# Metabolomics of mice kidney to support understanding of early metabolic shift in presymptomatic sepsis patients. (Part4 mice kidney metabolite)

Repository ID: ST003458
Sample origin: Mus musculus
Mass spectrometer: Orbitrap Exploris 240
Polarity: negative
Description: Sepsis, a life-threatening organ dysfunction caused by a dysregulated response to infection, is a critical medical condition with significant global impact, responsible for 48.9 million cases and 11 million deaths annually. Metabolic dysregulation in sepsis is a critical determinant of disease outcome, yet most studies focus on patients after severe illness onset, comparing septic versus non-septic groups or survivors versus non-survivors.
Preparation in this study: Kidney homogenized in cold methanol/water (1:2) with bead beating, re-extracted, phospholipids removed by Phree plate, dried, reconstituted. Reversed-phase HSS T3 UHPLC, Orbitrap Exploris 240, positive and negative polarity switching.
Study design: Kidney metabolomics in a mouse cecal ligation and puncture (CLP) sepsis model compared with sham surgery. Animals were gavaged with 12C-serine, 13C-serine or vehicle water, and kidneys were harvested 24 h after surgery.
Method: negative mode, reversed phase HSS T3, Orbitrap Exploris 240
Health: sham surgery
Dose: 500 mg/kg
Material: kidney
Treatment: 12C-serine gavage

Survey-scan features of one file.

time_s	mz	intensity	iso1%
60	150.983	8.2e4	-
60	163.941	2.9e5	-
60	129.936	2.2e5	-
60	275.906	1.2e5	-
60	102.989	1.1e5	-
60	205.936	7.6e4	-
60	85.947	7.0e4	-
60	117.936	5.8e4	-
60	161.926	4.9e4	-
61	302.874	3.3e5	19
61	386.939	2.6e5	39
61	312.903	2.5e5	-
61	418.893	2.4e5	25
61	314.900	2.1e5	-
61	306.869	1.9e5	-
61	178.949	1.6e5	-
61	320.886	1.5e5	-
61	516.897	1.4e5	49
61	532.874	1.4e5	36
61	325.881	1.4e5	-
61	289.949	1.4e5	24
61	434.867	1.4e5	-
61	294.880	1.3e5	24
61	316.898	1.2e5	-
61	116.986	1.2e5	-
61	303.913	1.1e5	-
61	340.946	1.1e5	23
61	154.933	1.0e5	-
61	274.879	1.0e5	-
61	276.876	9.7e4	-
61	115.990	9.3e4	-
61	110.943	9.1e4	-
61	548.849	8.8e4	37
61	327.877	8.4e4	-
61	244.964	7.8e4	26
61	262.930	7.7e4	-
61	190.891	6.2e4	-
61	284.908	6.0e4	-
61	329.876	6.0e4	-
61	278.874	5.9e4	-
61	260.919	5.9e4	-
61	276.953	5.7e4	-
61	308.866	5.7e4	-
61	102.911	5.6e4	-
61	500.920	5.5e4	-
61	114.939	5.4e4	-
61	112.940	4.9e4	-
61	240.918	4.8e4	-
61	118.966	4.5e4	-
61	436.866	4.5e4	-
62	144.904	8.2e4	-
62	100.914	6.7e4	-
62	188.894	5.9e4	-
62	317.886	5.4e4	-
62	156.930	5.0e4	-
62	136.872	2.3e5	-
62	134.875	2.0e5	-
62	180.862	1.1e5	-
62	178.865	8.2e4	-
62	138.869	7.6e4	-
62	182.860	5.2e4	-
63	625.186	2.8e5	-
64	161.093	2.3e5	-
64	226.966	1.6e5	-
64	259.022	1.4e5	-
65	284.916	3.1e5	-
65	242.944	1.0e5	-
65	323.146	6.8e4	-
65	176.936	3.1e5	-
65	344.854	2.6e5	-
65	194.946	2.1e5	-
65	98.974	1.5e5	-
65	258.916	1.3e5	-
66	258.039	1.7e5	-
67	132.946	3.2e5	-
67	136.918	1.8e5	-
67	203.074	6.9e4	-
67	120.012	3.4e5	-
67	201.071	1.7e5	-
67	165.844	1.6e5	-
67	261.022	1.4e5	-
67	151.985	9.9e4	-
67	136.910	8.7e4	-
67	165.837	8.2e4	-
68	125.873	3.0e5	-
68	115.004	1.5e5	-
68	203.087	1.2e5	-
68	138.860	1.0e5	-
68	177.845	5.6e4	-
69	72.993	2.9e5	-
69	79.957	2.3e5	-
69	125.007	2.2e5	-
69	221.984	2.0e5	-
69	127.870	1.9e5	-
69	296.021	1.9e5	-
69	257.819	1.7e5	-
69	291.049	1.6e5	-
69	85.030	1.6e5	-
69	73.030	1.1e5	-
69	125.005	1.0e5	-
69	223.933	7.6e4	-
69	133.014	3.2e5	-
69	387.078	3.2e5	-
69	229.012	2.8e5	-
69	178.815	2.6e5	-
69	157.014	2.4e5	-
69	205.035	2.0e5	-
69	168.981	2.0e5	-
69	71.014	2.0e5	-
69	147.030	1.6e5	-
69	176.817	1.6e5	-
69	180.813	1.5e5	-
69	269.938	1.4e5	-
69	215.869	1.3e5	-
69	255.822	1.2e5	-
69	209.030	1.1e5	-
69	217.866	1.0e5	-
69	259.013	9.8e4	-
70	129.936	3.0e5	-
70	142.944	2.5e5	-
70	214.049	2.0e5	-
70	158.931	1.3e5	-
70	85.947	1.2e5	-
70	144.952	1.2e5	-
70	218.078	1.1e5	-
70	246.146	8.6e4	-
70	203.937	8.1e4	-
70	274.974	7.5e4	-
70	222.992	7.4e4	-
70	316.082	7.2e4	-
70	142.937	6.5e4	-
70	224.978	6.4e4	-
70	289.974	2.2e5	-
70	217.119	2.2e5	-
70	177.913	1.3e5	-
70	201.051	1.1e5	-
70	221.903	1.1e5	-
70	161.057	8.5e4	-
70	233.971	7.3e4	-
70	277.973	5.6e4	-
70	179.910	5.5e4	-
71	159.030	2.0e5	-
71	307.115	1.8e5	-
71	274.141	1.1e5	-
71	266.088	9.4e4	-
71	183.848	6.0e4	-
71	225.898	6.0e4	-
71	127.051	5.3e4	-
71	228.063	5.1e4	-
72	129.019	2.6e5	-
72	258.979	1.8e5	-
72	299.919	8.8e4	-
72	91.004	1.8e5	-
72	202.084	1.7e5	-
72	397.080	1.2e5	-
72	253.057	1.1e5	-
72	130.051	6.3e4	-
72	296.038	5.8e4	-
73	286.974	2.9e5	-
73	302.101	2.7e5	-
73	189.052	2.6e5	-
73	322.964	2.1e5	-
73	398.099	1.8e5	-
73	235.942	1.6e5	-
73	221.048	1.5e5	-
73	380.088	1.5e5	-
73	366.109	1.2e5	-
73	242.080	1.2e5	-
73	138.971	1.1e5	-
73	171.041	8.9e4	-
73	147.043	8.4e4	-
74	347.018	3.3e5	-
74	339.074	3.2e5	-
74	315.081	2.6e5	-
74	352.093	2.6e5	-
74	300.040	2.3e5	-
74	346.010	1.9e5	-
74	253.050	1.7e5	-
74	152.996	1.3e5	-
74	207.068	1.3e5	-
74	246.073	1.2e5	-
74	331.055	8.2e4	-
74	201.981	7.9e4	-
74	183.971	7.1e4	-
74	253.979	6.0e4	-
74	150.071	4.8e4	-
74	368.124	2.4e5	-
74	229.047	2.3e5	-
74	259.105	8.8e4	-
75	232.094	3.2e5	-
75	275.054	2.5e5	-
75	399.132	2.1e5	-
75	75.009	1.8e5	-
75	295.065	1.4e5	-
75	118.993	1.4e5	-
75	247.057	8.7e4	-
75	260.136	7.8e4	-
75	283.105	6.8e4	-
75	397.116	5.9e4	-
76	340.130	1.6e5	-
